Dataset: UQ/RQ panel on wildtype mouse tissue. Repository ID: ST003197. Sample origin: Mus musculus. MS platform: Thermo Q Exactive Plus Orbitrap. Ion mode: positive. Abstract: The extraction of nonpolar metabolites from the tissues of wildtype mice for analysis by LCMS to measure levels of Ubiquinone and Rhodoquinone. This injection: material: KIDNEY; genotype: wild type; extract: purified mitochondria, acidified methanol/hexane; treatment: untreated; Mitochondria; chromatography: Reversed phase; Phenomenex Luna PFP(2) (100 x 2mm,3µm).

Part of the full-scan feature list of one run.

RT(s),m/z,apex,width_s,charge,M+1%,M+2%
58,949.503,3.7e4,6,-,-,-
58,859.536,7.5e4,2,-,-,-
58,877.548,5.7e4,2,-,-,-
58,824.471,4.4e4,1,-,-,-
59,855.568,5.8e4,4,-,-,-
59,755.547,3.9e4,21,-,-,-
59,636.543,4.8e4,8,-,-,-
59,749.527,4.1e4,9,-,-,-
59,883.517,5.7e4,1,-,-,-
59,908.598,4.7e4,5,-,-,-
59,874.496,3.9e4,4,-,-,-
59,927.531,3.6e4,1,-,-,-
60,824.458,4.9e4,1,-,-,-
60,862.609,4.0e4,2,-,-,-
60,860.515,7.4e4,19,-,-,-
60,855.558,4.3e4,2,-,-,-
60,892.507,6.7e4,15,-,-,-
60,841.572,5.2e4,6,-,-,-
60,824.467,5.0e4,3,-,-,-
60,883.521,6.1e4,12,-,-,-
60,877.551,4.8e4,2,-,-,-
61,862.609,4.8e4,7,-,-,-
61,850.498,4.2e4,1,-,-,-
61,732.544,1.5e5,4,1,41,-
61,850.484,4.9e4,1,-,-,-
61,832.245,4.9e4,9,-,-,-
62,722.482,5.3e4,1,-,-,-
62,859.535,7.0e4,1,-,-,-
62,908.597,5.0e4,8,-,-,-
62,842.591,3.8e4,3,-,-,-
62,931.581,4.0e4,2,-,-,-
62,722.487,5.6e4,4,-,-,-
62,855.565,4.3e4,7,-,-,-
63,882.478,4.5e4,5,-,-,-
63,789.662,4.1e4,1,-,-,-
63,935.528,3.6e4,7,-,-,-
63,688.519,1.3e5,3,1,47,11
63,850.483,5.0e4,3,-,-,-
63,823.466,4.7e4,3,-,-,-
63,957.524,6.6e4,42,-,-,-
63,824.472,4.8e4,2,-,-,-
63,776.671,4.5e4,45,1,33,-
64,802.690,4.5e4,2,-,-,-
64,855.559,3.8e4,2,-,-,-
64,678.475,7.0e4,4,-,-,-
64,704.580,6.7e4,4,-,-,-
64,825.472,4.8e4,24,-,-,-
64,842.607,4.7e4,3,-,-,-
64,645.493,6.7e4,2,-,-,-
64,769.259,4.9e4,2,-,-,-
64,600.490,4.1e4,2,-,-,-
65,876.555,8.0e4,3,-,-,-
65,943.481,4.8e4,15,-,-,-
65,958.517,3.8e4,32,-,-,-
65,634.452,7.6e4,5,-,-,-
65,866.447,5.2e4,24,-,-,-
65,914.568,3.9e4,1,-,-,-
65,850.498,4.5e4,2,-,-,-
66,842.607,4.6e4,1,-,-,-
66,789.645,4.8e4,2,-,-,-
66,743.552,4.8e4,25,-,-,-
66,882.474,4.7e4,1,-,-,-
66,789.548,1.1e5,70,-,-,-
66,859.536,6.1e4,2,-,-,-
67,600.464,1.6e5,3,1,46,-
67,692.526,5.7e4,19,-,-,-
67,803.559,3.6e4,8,-,-,-
67,842.600,4.9e4,2,-,-,-
67,893.511,4.5e4,6,-,-,-
67,822.469,8.9e4,14,-,-,-
67,832.247,5.0e4,18,-,-,-
67,824.472,3.8e4,1,-,-,-
67,800.541,3.8e4,5,-,-,-
67,789.663,4.0e4,3,-,-,-
68,789.646,5.5e4,6,-,-,-
68,862.611,3.8e4,2,-,-,-
68,877.549,4.8e4,3,-,-,-
69,823.474,5.5e4,10,-,-,-
69,860.515,7.5e4,10,-,-,-
69,704.581,6.4e4,7,-,-,-
69,850.482,4.6e4,3,-,-,-
69,829.557,5.3e4,1,-,-,-
69,848.608,4.1e4,7,-,-,-
69,874.498,3.8e4,2,-,-,-
69,732.557,7.7e4,3,-,-,-
69,903.561,4.0e4,2,-,-,-
70,908.623,5.5e4,1,-,-,-
70,748.521,5.3e4,14,-,-,-
70,859.522,7.6e4,8,-,-,-
70,878.572,4.7e4,2,-,-,-
70,944.485,4.2e4,17,-,-,-
70,859.537,6.4e4,2,-,-,-
70,842.610,4.5e4,2,-,-,-
70,855.563,4.4e4,9,-,-,-
70,755.553,3.9e4,10,-,-,-
70,732.550,7.6e4,4,-,-,-
70,908.598,4.8e4,1,-,-,-
70,931.583,4.6e4,2,-,-,-
71,853.529,7.2e4,13,-,-,-
71,862.612,4.0e4,2,-,-,-
71,803.557,4.3e4,6,-,-,-
71,882.475,4.2e4,5,-,-,-
72,860.508,6.3e4,1,-,-,-
72,931.609,4.4e4,2,-,-,-
72,749.518,4.0e4,1,-,-,-
72,704.564,6.5e4,1,-,-,-
73,850.481,4.6e4,3,1,61,-
73,824.470,4.1e4,3,-,-,-
73,927.522,3.9e4,8,-,-,-
73,878.549,5.1e4,6,-,-,-
73,733.562,3.6e4,5,-,-,-
73,935.528,3.6e4,5,-,-,-
73,822.464,6.8e4,2,-,-,-
73,949.504,3.8e4,11,-,-,-
74,822.474,7.6e4,2,-,-,-
74,764.525,1.1e5,12,-,-,-
74,610.182,8.2e4,207,-,-,-
74,829.554,6.5e4,4,-,-,-
74,775.529,5.8e4,1,-,-,-
74,839.535,7.8e4,6,-,-,-
74,765.529,5.5e4,7,-,-,-
74,789.662,4.9e4,1,-,-,-
75,927.522,4.1e4,4,-,-,-
75,860.514,7.2e4,20,-,-,-
75,908.624,5.6e4,5,-,-,-
75,789.657,6.1e4,1,-,-,-
75,842.608,4.9e4,7,-,-,-
76,908.595,5.4e4,2,-,-,-
76,849.621,3.8e4,3,-,-,-
76,848.635,8.7e4,2,-,-,-
76,957.518,5.6e4,1,-,-,-
76,882.475,4.2e4,3,-,-,-
77,935.532,3.8e4,4,-,-,-
77,914.566,4.1e4,5,-,-,-
77,861.529,4.5e4,13,-,-,-
77,852.519,1.2e5,21,-,-,-
78,878.573,4.7e4,3,-,-,-
78,853.534,6.2e4,7,-,-,-
78,802.700,5.6e4,2,-,-,-
78,764.597,1.4e5,1,1,51,-
78,861.542,4.4e4,2,-,-,-
78,841.572,5.7e4,18,-,-,-
78,877.543,4.5e4,6,-,-,-
78,755.554,4.4e4,1,-,-,-
78,944.478,4.3e4,3,-,-,-
78,892.503,6.3e4,19,-,-,-
78,848.608,4.7e4,4,-,-,-
78,883.511,5.3e4,3,-,-,-
79,765.549,9.4e4,5,-,-,-
79,908.592,5.1e4,1,-,-,-
79,927.519,4.5e4,9,-,-,-
79,859.525,7.1e4,5,-,-,-
79,856.548,1.4e5,3,-,-,-
79,768.262,1.1e5,46,-,-,-
79,908.623,6.6e4,3,-,-,-
79,842.606,5.3e4,4,-,-,-
80,903.564,3.7e4,1,-,-,-
80,931.579,4.4e4,2,-,-,-
80,764.594,1.6e5,2,-,-,-
80,857.537,6.8e4,2,-,-,-
81,861.533,4.0e4,4,-,-,-
81,769.672,6.9e4,2,-,-,-
81,908.624,5.7e4,1,-,-,-
81,874.729,8.4e4,68,-,-,-
81,822.460,6.2e4,1,-,-,-
81,878.548,4.0e4,3,-,-,-
81,857.556,7.1e4,1,-,-,-
81,802.690,5.0e4,1,-,-,-
81,859.525,7.1e4,7,-,-,-
82,822.472,6.0e4,5,-,-,-
82,789.647,6.6e4,7,-,-,-
83,882.483,4.5e4,2,-,-,-
83,823.617,3.7e4,3,-,-,-
83,914.568,3.7e4,7,-,-,-
83,853.540,5.6e4,5,-,-,-
84,716.548,1.4e5,4,1,43,-
84,748.532,4.5e4,2,-,-,-
84,802.699,5.0e4,6,-,-,-
84,875.728,3.9e4,19,-,-,-
84,903.581,4.5e4,2,-,-,-
84,850.484,4.7e4,1,-,-,-
85,732.558,5.9e4,1,1,58,-
85,803.553,5.0e4,29,-,-,-
85,857.537,6.0e4,1,-,-,-
85,792.824,4.1e4,4,-,-,-
85,769.670,5.5e4,2,-,-,-
86,853.533,5.4e4,2,-,-,-
86,748.529,4.7e4,2,1,62,-
86,856.564,1.3e5,4,-,-,-
86,850.494,4.3e4,8,1,55,-
86,935.533,3.9e4,8,-,-,-
86,802.688,4.3e4,1,1,41,-
86,877.551,3.6e4,2,-,-,-
87,822.477,5.4e4,2,-,-,-
87,731.591,5.1e4,1,-,-,-
87,841.566,4.9e4,1,-,-,-
87,826.568,4.4e4,6,-,-,-
87,877.539,4.1e4,2,-,-,-
88,838.532,1.6e5,1,-,-,-
88,769.265,4.0e4,1,-,-,-
